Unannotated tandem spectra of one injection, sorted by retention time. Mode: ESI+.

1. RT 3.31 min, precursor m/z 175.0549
top at m/z 130.027; 132.029; 175.055.
high at m/z 118.024; 131.028; 133.014; 134.021; 145.039; 146.048; 147.031; 147.055; 158.026; 160.041.
mid at m/z 80.984; 107.017; 133.039; 157.042; 161.048.

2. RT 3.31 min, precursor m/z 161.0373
top at m/z 161.037.
high at m/z 120.040; 132.029; 133.037; 134.023.
mid at m/z 91.009; 106.023; 117.016; 118.011; 118.023; 119.031; 120.004; 130.024; 131.022; 144.044; 146.049; 147.056; 148.063.

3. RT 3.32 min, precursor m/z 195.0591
top at m/z 138.029.
high at m/z 195.059.
mid at m/z 83.011; 110.029; 123.002; 139.032.

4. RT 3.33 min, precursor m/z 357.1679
top at m/z 95.999; 120.040; 146.024; 357.167.
high at m/z 166.053.
mid at m/z 80.984; 86.048; 103.011; 121.044; 137.022; 147.027; 162.058; 192.038; 207.086; 220.073; 311.159; 338.125; 355.152.

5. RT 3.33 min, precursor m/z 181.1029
top at m/z 111.013.
high at m/z 137.033.
mid at m/z 83.012; 110.005; 112.016; 113.018; 123.015; 125.031; 138.040; 139.048; 151.051; 152.060; 165.059; 166.077; 181.103.
low at m/z 91.009; 121.035; 135.053.

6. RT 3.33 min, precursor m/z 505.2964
top at m/z 505.297.
high at m/z 152.073; 180.072; 235.121.
mid at m/z 70.013; 86.048; 158.084; 168.070; 209.100; 217.073; 233.142; 253.169; 366.262; 406.224; 411.288; 502.181; 502.218; 503.220.

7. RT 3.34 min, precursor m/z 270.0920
top at m/z 268.113.
high at m/z 270.094.
mid at m/z 111.997; 139.999; 144.044; 146.023; 172.044; 184.045; 186.060; 187.069; 210.067; 224.084; 225.082; 226.062; 227.068; 228.076; 252.079; 268.078.

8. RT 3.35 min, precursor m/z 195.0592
top at m/z 138.029.
high at m/z 195.059.
mid at m/z 110.029; 123.003; 139.032.

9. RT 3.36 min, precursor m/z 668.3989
top at m/z 397.199; 425.195.
high at m/z 86.048; 312.104; 538.285.
mid at m/z 110.029; 199.153; 227.150; 284.104; 313.108; 398.202; 426.197; 510.289; 539.288; 665.289; 665.319; 665.344; 666.317.

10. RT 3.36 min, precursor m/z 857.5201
top at m/z 857.521.
mid at m/z 854.369; 854.427; 855.335; 855.435; 855.490.
low at m/z 86.048; 110.028; 120.040; 136.037; 163.006; 228.105; 299.189; 318.129; 319.125; 613.330; 726.421; 744.428.

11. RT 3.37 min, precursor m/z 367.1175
top at m/z 163.006.
high at m/z 188.042; 365.144.
mid at m/z 80.985; 120.041; 135.006; 136.040; 137.022; 144.993; 146.025; 160.042; 190.057; 200.044; 324.110; 348.117; 350.125; 365.166; 367.121.

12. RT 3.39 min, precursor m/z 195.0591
top at m/z 138.029.
high at m/z 195.060.
mid at m/z 83.012; 110.029; 123.003; 139.032.

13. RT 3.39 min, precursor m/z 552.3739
top at m/z 211.118; 229.131.
high at m/z 183.119.
mid at m/z 70.013; 86.048; 110.029; 150.056; 182.088; 184.122; 212.122; 227.090; 230.133; 324.214; 342.226; 549.301; 550.208; 550.248; 552.373.

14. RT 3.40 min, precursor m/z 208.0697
top at m/z 94.019; 122.020; 134.059; 146.024; 162.058; 180.070.
high at m/z 80.000; 106.021; 108.002; 118.024; 120.003; 132.043; 134.021; 136.038; 144.045; 150.056; 162.022; 190.057.

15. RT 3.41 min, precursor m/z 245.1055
top at m/z 229.073; 245.106.
high at m/z 135.054; 230.080.
mid at m/z 122.044; 213.076; 215.055; 231.083.
low at m/z 176.039.

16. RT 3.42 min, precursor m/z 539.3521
top at m/z 86.048.
high at m/z 296.143; 381.240; 409.234.
mid at m/z 120.039; 131.080; 155.046; 199.153; 227.151; 268.146; 297.147; 382.240; 410.237; 536.224; 536.307; 537.224.
low at m/z 182.124; 183.046.

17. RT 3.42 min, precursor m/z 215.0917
top at m/z 105.025; 111.012.
high at m/z 144.045; 172.044; 200.042; 215.093.
mid at m/z 79.005; 109.035; 133.015; 137.033; 146.025; 159.051; 160.040; 170.062; 174.059; 186.065; 199.061; 213.077.

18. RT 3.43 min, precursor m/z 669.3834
top at m/z 86.048; 397.198; 425.195.
high at m/z 245.164; 312.103.
mid at m/z 199.152; 227.152; 241.059; 284.107; 313.107; 398.201; 426.198; 510.289; 538.285; 539.288; 666.275; 667.284; 667.314.

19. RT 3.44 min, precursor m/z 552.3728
top at m/z 211.118; 229.130.
high at m/z 110.028; 150.056; 183.120; 549.234; 550.243.
mid at m/z 86.048; 120.040; 154.086; 163.006; 182.089; 195.058; 227.089; 230.134; 245.092; 297.142; 324.216.

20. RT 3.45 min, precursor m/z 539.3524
top at m/z 86.048.
high at m/z 296.144; 381.240; 409.235; 536.328.
mid at m/z 87.051; 170.122; 183.046; 199.153; 227.151; 268.146; 349.198; 363.213; 410.240; 536.193; 536.233; 537.254; 537.329.

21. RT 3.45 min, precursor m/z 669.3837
top at m/z 86.049; 397.200; 425.195.
high at m/z 245.163; 312.104; 538.287; 667.312.
mid at m/z 120.039; 199.154; 211.119; 227.152; 247.120; 284.108; 398.201; 426.199; 666.262; 666.334; 667.274.

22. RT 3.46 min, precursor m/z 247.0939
top at m/z 229.073; 245.106.
high at m/z 135.054; 160.042; 187.058; 201.075; 215.055; 230.082.
mid at m/z 148.039; 161.052; 172.048; 174.061; 175.054; 176.041; 190.058; 202.059; 204.054; 228.078.

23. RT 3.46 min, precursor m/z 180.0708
top at m/z 147.032.
high at m/z 133.015; 146.024; 162.058; 180.072.
mid at m/z 104.005; 109.008; 110.018; 111.014; 118.023; 119.032; 122.021; 134.021; 134.059; 137.032; 151.054; 160.044; 163.063.

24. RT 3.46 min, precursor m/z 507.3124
top at m/z 235.121; 507.315.
high at m/z 158.085; 505.333.
mid at m/z 86.048; 96.000; 168.069; 233.140; 236.123; 263.120; 338.193; 392.245; 394.225; 412.271; 504.202; 505.207; 505.241; 505.281.

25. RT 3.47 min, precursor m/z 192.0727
top at m/z 138.029.
mid at m/z 83.012; 110.029; 120.005; 123.003; 133.014; 137.033; 146.023; 147.032; 148.040; 152.061; 162.057; 190.055; 192.073.
low at m/z 118.025; 174.058.

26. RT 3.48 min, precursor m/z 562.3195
top at m/z 562.320.
high at m/z 449.230.
mid at m/z 336.139; 403.223; 450.233.
low at m/z 110.028; 207.086; 227.090; 245.102; 317.143; 318.128; 559.240; 560.238.

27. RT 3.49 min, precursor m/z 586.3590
top at m/z 217.108; 229.131; 245.106.
high at m/z 183.119; 211.119; 358.201.
mid at m/z 70.013; 86.048; 120.040; 218.112; 230.135; 246.109; 376.210; 457.274; 583.295; 584.238; 584.309; 586.358.

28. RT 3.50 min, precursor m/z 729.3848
top at m/z 245.091.
high at m/z 120.040; 233.141; 727.322.
mid at m/z 86.049; 163.006; 183.118; 184.077; 214.135; 246.096; 261.139; 314.189; 358.183; 372.180; 726.280; 726.333; 726.380; 729.378.

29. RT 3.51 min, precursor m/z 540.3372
top at m/z 86.048.
high at m/z 296.143.
mid at m/z 87.052; 155.046; 183.045; 199.153; 227.151; 245.164; 268.146; 381.240; 409.235; 538.225.
low at m/z 297.146; 537.247.

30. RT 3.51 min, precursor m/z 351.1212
top at m/z 147.008.
mid at m/z 119.008; 148.011; 188.041; 280.116; 325.140; 349.145; 349.176.
low at m/z 80.984; 174.059; 217.069; 226.061; 241.085; 292.112; 294.094; 308.108; 334.121; 336.110.

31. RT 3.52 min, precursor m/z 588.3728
top at m/z 217.108; 245.106.
high at m/z 229.130; 358.199.
mid at m/z 86.049; 120.040; 183.120; 211.117; 218.112; 226.094; 246.110; 261.137; 359.203; 457.275; 585.263; 586.251; 586.356; 588.380.

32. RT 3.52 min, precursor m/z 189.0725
top at m/z 160.043; 189.073.
high at m/z 117.016; 118.024; 121.037; 132.039; 145.043; 146.024; 146.046; 147.034; 159.058; 160.065; 161.074; 162.059.
mid at m/z 115.013; 128.022; 130.027; 148.040.

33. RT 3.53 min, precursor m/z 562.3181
top at m/z 562.320.
high at m/z 207.086; 245.091; 449.230; 560.222.
mid at m/z 70.013; 86.049; 110.029; 120.040; 196.105; 227.089; 246.095; 259.122; 336.139; 358.185; 403.221; 450.233; 559.250.

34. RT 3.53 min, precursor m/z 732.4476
top at m/z 732.446.
high at m/z 233.141; 245.091.
mid at m/z 86.048; 120.040; 148.041; 184.078; 261.140; 372.178; 729.301; 729.339; 729.386; 730.270; 730.321; 730.349.
low at m/z 211.119; 239.116; 247.091.

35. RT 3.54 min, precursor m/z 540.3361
top at m/z 86.048.
high at m/z 296.144.
mid at m/z 87.052; 120.040; 154.088; 155.047; 183.048; 195.060; 199.153; 227.152; 245.163; 246.165; 268.145; 381.239; 409.236; 537.233; 537.272; 538.225.

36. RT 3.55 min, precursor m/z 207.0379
top at m/z 119.008; 161.026.
high at m/z 133.027; 207.038.
mid at m/z 79.003; 91.009; 103.008; 105.027; 107.006; 122.020; 135.006; 135.055; 136.038; 148.040; 149.072; 163.055; 164.014; 165.022.

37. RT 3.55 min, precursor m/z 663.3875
top at m/z 663.389.
mid at m/z 166.091; 183.120; 194.089; 228.145; 313.174; 408.220; 568.349; 661.278; 661.331.
low at m/z 70.013; 114.086; 120.040; 163.006; 211.117; 341.172; 660.266; 660.307.

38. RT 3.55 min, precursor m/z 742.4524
top at m/z 155.047; 183.120; 211.118; 441.300.
high at m/z 120.040; 231.146; 284.121; 324.213; 399.192; 442.305; 512.284; 625.370; 739.285; 739.351; 739.400; 740.299; 740.345; 742.452.

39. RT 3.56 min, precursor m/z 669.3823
top at m/z 86.049; 312.103; 397.198; 425.196; 667.271; 667.374.
high at m/z 80.984; 120.041; 156.068; 170.121; 176.038; 245.164; 284.107; 426.200; 538.282; 666.294; 666.388; 667.317.

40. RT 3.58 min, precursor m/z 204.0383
top at m/z 80.984.
high at m/z 123.999; 130.026; 161.048; 202.060.
mid at m/z 144.045; 146.024; 146.058; 147.032; 158.028; 160.042; 160.070; 162.053; 173.051; 174.057; 176.039; 176.076; 188.077.

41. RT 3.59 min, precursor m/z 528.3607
top at m/z 154.088; 171.118.
mid at m/z 80.984; 86.048; 110.028; 155.092; 170.086; 170.158; 172.121; 195.058; 200.044; 282.124; 299.086; 323.219; 341.231; 445.147; 525.230; 526.220.

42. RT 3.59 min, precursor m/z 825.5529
top at m/z 211.117; 310.196; 393.240; 411.252; 581.365; 825.551.
high at m/z 86.049; 183.119; 492.313; 510.323; 563.349; 582.368; 694.455; 822.336; 822.400; 823.348; 823.412; 823.491.

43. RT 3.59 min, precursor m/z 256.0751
top at m/z 256.076.
high at m/z 146.025; 160.041; 174.059; 184.045; 188.042; 198.062; 210.065; 214.062; 226.064; 228.076; 229.071; 238.063; 243.088; 254.058; 254.097.
mid at m/z 186.063; 244.096.

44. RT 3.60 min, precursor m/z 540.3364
top at m/z 86.048.
high at m/z 245.164.
mid at m/z 87.053; 132.063; 140.106; 151.088; 155.047; 183.047; 199.153; 207.086; 226.093; 227.115; 227.151; 268.146; 296.143; 381.239; 409.237; 538.227.

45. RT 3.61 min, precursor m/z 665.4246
top at m/z 86.049; 338.194; 451.285.
high at m/z 423.289; 452.288.
mid at m/z 116.029; 185.135; 199.153; 213.134; 215.113; 227.151; 310.196; 326.227; 339.197; 424.291; 550.358; 551.362; 663.387.

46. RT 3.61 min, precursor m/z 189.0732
top at m/z 145.040; 146.048.
high at m/z 107.018; 108.025; 131.023; 132.032; 147.033; 147.055; 189.072.
mid at m/z 95.003; 118.024; 121.037; 134.023; 144.045; 146.024; 148.075; 160.042; 161.072.

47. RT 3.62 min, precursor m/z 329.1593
top at m/z 329.160.
high at m/z 137.022; 327.122; 327.153.
mid at m/z 80.984; 145.065; 147.046; 148.040; 149.026; 161.027; 201.072; 275.122; 282.095; 284.109; 293.136; 310.092; 310.129; 312.106.

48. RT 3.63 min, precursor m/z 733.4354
top at m/z 733.440.
high at m/z 233.141.
mid at m/z 86.048; 120.040; 148.040; 234.145; 235.121; 261.139; 263.119; 730.339; 731.304; 731.366.
low at m/z 164.074; 184.078; 211.115; 228.146; 262.141; 620.351.

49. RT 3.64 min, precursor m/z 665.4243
top at m/z 86.048; 338.193; 451.285.
high at m/z 194.089; 229.131; 310.197; 423.287; 452.287; 663.388.
mid at m/z 116.029; 166.090; 185.136; 199.152; 215.114; 339.197; 424.290; 550.359; 569.333.

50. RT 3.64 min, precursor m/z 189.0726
top at m/z 145.040; 146.048; 189.073.
high at m/z 147.056.
mid at m/z 95.003; 107.016; 108.026; 118.024; 121.035; 130.027; 131.022; 132.029; 133.038; 144.046; 147.032; 159.059; 160.041; 161.075.

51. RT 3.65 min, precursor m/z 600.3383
top at m/z 120.040.
high at m/z 86.048; 372.181.
mid at m/z 116.029; 121.044; 197.102; 225.098; 229.129; 233.142; 259.124; 344.186; 373.184; 597.277; 598.277.
low at m/z 163.006; 183.120; 270.089; 273.104.

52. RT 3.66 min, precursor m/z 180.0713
top at m/z 147.033.
high at m/z 162.058.
mid at m/z 109.009; 118.024; 119.031; 124.037; 133.014; 134.022; 146.024; 148.036; 160.043; 163.062; 180.072.
low at m/z 137.036; 150.057.

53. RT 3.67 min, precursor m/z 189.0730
top at m/z 145.040; 189.073.
high at m/z 146.048; 147.055.
mid at m/z 95.003; 107.016; 121.037; 130.026; 131.022; 132.030; 133.015; 144.043; 146.027; 147.031; 159.057; 161.075; 172.044; 174.050.

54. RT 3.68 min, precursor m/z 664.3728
top at m/z 664.373.
high at m/z 338.193.
mid at m/z 70.013; 86.048; 166.090; 194.090; 229.131; 310.197; 408.220; 423.291; 451.284; 550.358; 661.322; 661.369; 662.327.
low at m/z 313.174; 551.288; 661.273.

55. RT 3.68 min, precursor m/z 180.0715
top at m/z 147.033.
high at m/z 133.015; 134.023; 149.047; 162.059.
mid at m/z 91.008; 105.025; 108.001; 111.013; 124.036; 137.031; 146.025; 148.038; 150.054; 160.042; 163.064; 178.093; 180.072.

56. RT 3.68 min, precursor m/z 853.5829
top at m/z 237.135; 609.396; 853.579.
high at m/z 98.051; 211.154; 239.154; 338.231; 439.283; 520.346; 538.355; 610.401; 722.487; 850.464; 850.484; 851.397; 851.481.
mid at m/z 183.117; 850.401.

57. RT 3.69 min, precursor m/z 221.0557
top at m/z 111.002.
high at m/z 139.002; 177.046.
mid at m/z 120.039; 122.020; 134.023; 134.058; 135.006; 148.040; 160.042; 164.073; 176.039; 176.075; 178.054; 178.089; 191.063; 206.033; 221.056.

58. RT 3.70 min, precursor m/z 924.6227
top at m/z 924.621.
high at m/z 310.196; 510.325; 591.385; 609.397; 680.434; 793.519.
mid at m/z 197.099; 211.117; 326.228; 377.170; 393.237; 409.272; 411.251; 439.323; 492.312; 581.365; 681.439.

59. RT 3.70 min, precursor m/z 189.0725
top at m/z 145.039; 146.048; 189.072.
high at m/z 147.055.
mid at m/z 95.003; 107.017; 118.023; 121.036; 131.024; 132.030; 133.035; 144.043; 147.033; 148.041; 159.059; 160.043; 172.045; 174.047.

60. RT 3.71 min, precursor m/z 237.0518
top at m/z 154.999.
high at m/z 150.043; 206.077.
mid at m/z 112.981; 127.000; 136.073; 148.076; 162.061; 172.043; 176.076; 190.095; 192.059; 193.068; 194.091; 205.068; 207.038; 235.074; 235.119.

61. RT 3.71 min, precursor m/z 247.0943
top at m/z 164.037.
high at m/z 124.037; 138.056.
mid at m/z 105.026; 160.042; 162.060; 165.042; 174.062; 176.039; 188.076; 189.052; 200.078; 201.070; 202.093; 203.077; 204.076; 218.092; 245.101.

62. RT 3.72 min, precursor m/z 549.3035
top at m/z 247.095.
high at m/z 126.999; 207.085; 227.078; 285.165; 547.263.
mid at m/z 85.016; 86.048; 145.014; 184.043; 211.118; 229.089; 233.106; 239.156; 546.221; 546.253; 547.227; 547.343.

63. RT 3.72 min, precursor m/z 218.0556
top at m/z 218.056.
high at m/z 134.022; 140.034; 144.044; 146.025; 147.031; 154.031; 160.043; 162.057; 172.043; 175.032; 176.040; 200.043; 216.076.
mid at m/z 111.000; 176.074; 190.056; 192.073.

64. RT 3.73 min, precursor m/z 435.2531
top at m/z 207.086.
high at m/z 151.088; 335.181.
mid at m/z 116.029; 179.086; 208.089; 222.086; 229.130; 292.186; 336.183.
low at m/z 152.091; 433.174; 433.206; 435.258.

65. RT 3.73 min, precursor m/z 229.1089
top at m/z 105.026; 125.031.
mid at m/z 79.005; 97.030; 103.010; 106.030; 110.004; 144.045; 160.040; 161.036; 172.045; 173.051; 182.067; 184.046; 210.065; 213.055; 213.077; 229.110.

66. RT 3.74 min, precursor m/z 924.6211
top at m/z 924.622.
high at m/z 310.196; 510.324; 680.436.
mid at m/z 211.117; 326.229; 377.172; 393.238; 409.272; 439.319; 492.312; 581.366; 591.389; 609.397; 610.398; 681.439; 793.524; 794.530.

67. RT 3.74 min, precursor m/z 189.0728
top at m/z 145.040; 146.048; 189.074.
high at m/z 91.007; 95.003; 115.013; 147.056; 148.017; 174.047.
mid at m/z 117.028; 119.008; 121.037; 144.042; 146.025; 147.031; 159.059; 160.040; 160.065.

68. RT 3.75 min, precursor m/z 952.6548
top at m/z 708.470; 952.653.
high at m/z 100.067; 437.304; 538.358; 619.419; 637.431; 709.469; 821.556; 822.560; 949.418; 949.480; 950.511.
mid at m/z 338.232; 411.254; 539.361; 638.428; 950.424.

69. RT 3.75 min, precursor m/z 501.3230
top at m/z 158.084; 186.083.
high at m/z 80.984; 86.048; 120.040; 137.023; 193.067; 195.059; 214.097; 244.074; 257.130; 498.187; 498.227; 498.282; 499.210.
mid at m/z 136.039; 176.041; 211.116.

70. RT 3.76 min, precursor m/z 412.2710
top at m/z 154.088; 182.088.
high at m/z 70.013.
mid at m/z 80.984; 95.999; 137.022; 151.042; 155.092; 183.088; 183.118; 216.076; 280.114; 281.116; 368.150; 410.151; 410.185; 410.261; 412.274.

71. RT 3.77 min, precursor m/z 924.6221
top at m/z 924.623.
high at m/z 310.196; 510.325; 680.437; 793.524.
mid at m/z 197.100; 326.231; 377.171; 393.241; 409.270; 411.255; 439.319; 492.312; 552.410; 581.364; 591.388; 609.398; 681.441.

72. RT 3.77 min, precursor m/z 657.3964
top at m/z 228.146.
high at m/z 183.118; 211.118; 283.146.
mid at m/z 70.012; 86.049; 120.039; 217.108; 229.150; 245.107; 284.149; 342.166; 430.225; 455.257; 472.286; 654.294; 655.270; 655.376.

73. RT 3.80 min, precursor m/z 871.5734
top at m/z 326.229; 439.321.
high at m/z 213.133; 320.145; 552.410.
mid at m/z 155.048; 185.136; 227.150; 321.149; 327.232; 340.246; 411.324; 433.238; 440.323; 453.337; 524.415; 553.414; 871.570.

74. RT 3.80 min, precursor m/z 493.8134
top at m/z 86.048; 128.104; 491.214; 492.207.
high at m/z 132.063; 157.098; 180.071; 195.059; 233.103; 245.163; 251.116; 293.169; 491.254; 492.309.
mid at m/z 80.984; 110.019; 120.041; 372.217.

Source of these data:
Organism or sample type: Paenibacillus peoriae
Mass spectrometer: impact HD
Extract: 50% methanol in water
Material: ground coffee culture extract
Time: day 4
Study: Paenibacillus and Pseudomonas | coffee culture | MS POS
